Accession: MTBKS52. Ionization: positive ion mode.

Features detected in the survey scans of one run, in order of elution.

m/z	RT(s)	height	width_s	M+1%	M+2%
338.861	1126	7.1e0	5	-	-
159.970	1126	1.7e1	5	-	-
193.933	1127	9.2e0	4	-	-
131.935	1127	6.8e0	4	-	-
244.880	1127	5.1e0	3	-	-
142.965	1128	3.9e1	6	-	-
102.098	1128	2.0e1	6	-	-
114.973	1128	1.1e1	5	-	-
112.973	1128	4.1e0	6	-	-
128.957	1129	2.9e1	20	-	-
145.965	1129	2.1e1	4	-	-
201.015	1129	1.5e1	5	-	-
235.875	1130	8.1e0	9	-	-
114.966	1130	9.1e0	5	-	-
107.959	1131	1.6e1	8	-	-
102.952	1131	5.1e0	4	-	-
453.794	1131	9.1e0	5	-	-
111.977	1132	1.1e1	3	-	-
163.952	1133	1.6e1	6	19	-
131.941	1133	6.8e0	4	-	-
154.966	1133	9.1e0	7	-	-
406.785	1133	4.1e0	5	-	-
100.937	1134	2.1e1	5	-	-
287.888	1134	7.1e0	4	-	-
117.943	1135	3.5e1	4	-	-
139.968	1136	2.4e1	7	-	-
160.997	1136	1.8e1	10	-	-
177.992	1136	8.1e0	4	-	-
128.038	1136	5.6e0	4	-	-
157.036	1136	4.1e0	2	-	-
408.791	1137	1.3e1	6	-	-
143.964	1138	3.5e1	17	-	-
186.964	1138	1.6e1	4	-	-
137.972	1139	6.1e0	5	-	-
155.010	1140	2.7e1	13	-	-
163.950	1140	1.6e1	5	-	-
117.940	1141	3.7e1	18	-	-
102.951	1141	5.1e0	4	-	-
116.952	1142	1.1e1	2	-	-
177.993	1142	1.0e1	4	-	-
135.951	1142	3.7e1	18	-	-
131.931	1143	5.1e0	5	-	-
139.972	1143	2.9e1	4	-	-
107.957	1143	1.3e1	17	-	-
157.003	1144	6.2e0	4	-	-
155.005	1144	2.7e1	3	-	-
149.960	1144	8.1e0	3	-	-
128.960	1145	2.1e1	4	-	-
453.800	1145	9.1e0	4	-	-
205.018	1145	5.3e0	4	-	-
105.945	1146	5.1e0	4	-	-
235.879	1146	5.1e0	2	-	-
177.987	1146	5.1e0	5	-	-
160.998	1147	2.0e1	5	-	-
106.999	1147	5.1e0	4	-	-
107.081	1147	4.1e0	6	-	-
139.968	1148	2.6e1	14	-	-
304.896	1148	6.1e0	4	-	-
241.886	1149	6.1e0	5	-	-
146.950	1149	1.6e1	6	-	-
111.972	1149	4.7e0	8	-	-
130.969	1151	2.5e1	6	-	-
223.070	1151	6.1e0	2	-	-
149.953	1152	7.1e0	4	-	-
195.917	1152	7.1e0	6	-	-
129.959	1152	4.1e0	5	-	-
135.950	1153	3.3e1	18	-	-
408.797	1153	1.2e1	4	-	-
275.886	1154	5.1e0	6	-	-
146.938	1154	1.1e1	5	-	-
142.970	1155	2.1e1	8	-	-
107.954	1155	1.2e1	4	-	-
100.936	1155	1.2e1	5	-	-
128.957	1156	2.5e1	13	-	-
163.941	1156	1.0e1	3	-	-
135.950	1156	3.3e1	18	-	-
201.018	1156	1.7e1	2	-	-
158.970	1157	3.6e1	7	-	-
155.010	1157	2.7e1	6	-	-
158.009	1157	5.1e0	6	-	-
275.887	1158	6.1e0	3	-	-
223.079	1158	5.1e0	5	-	-
263.862	1158	5.8e0	5	-	-
130.972	1159	2.0e1	7	-	-
140.963	1160	4.2e0	5	-	-
145.935	1161	3.1e1	3	-	-
159.973	1161	1.1e1	4	-	-
143.965	1162	2.4e1	7	-	-
117.942	1162	3.3e1	11	-	-
305.925	1164	4.3e0	4	-	-
195.922	1165	7.1e0	4	-	-
158.007	1165	4.1e0	4	-	-
184.997	1166	7.1e0	2	-	-
139.970	1167	2.0e1	9	-	-
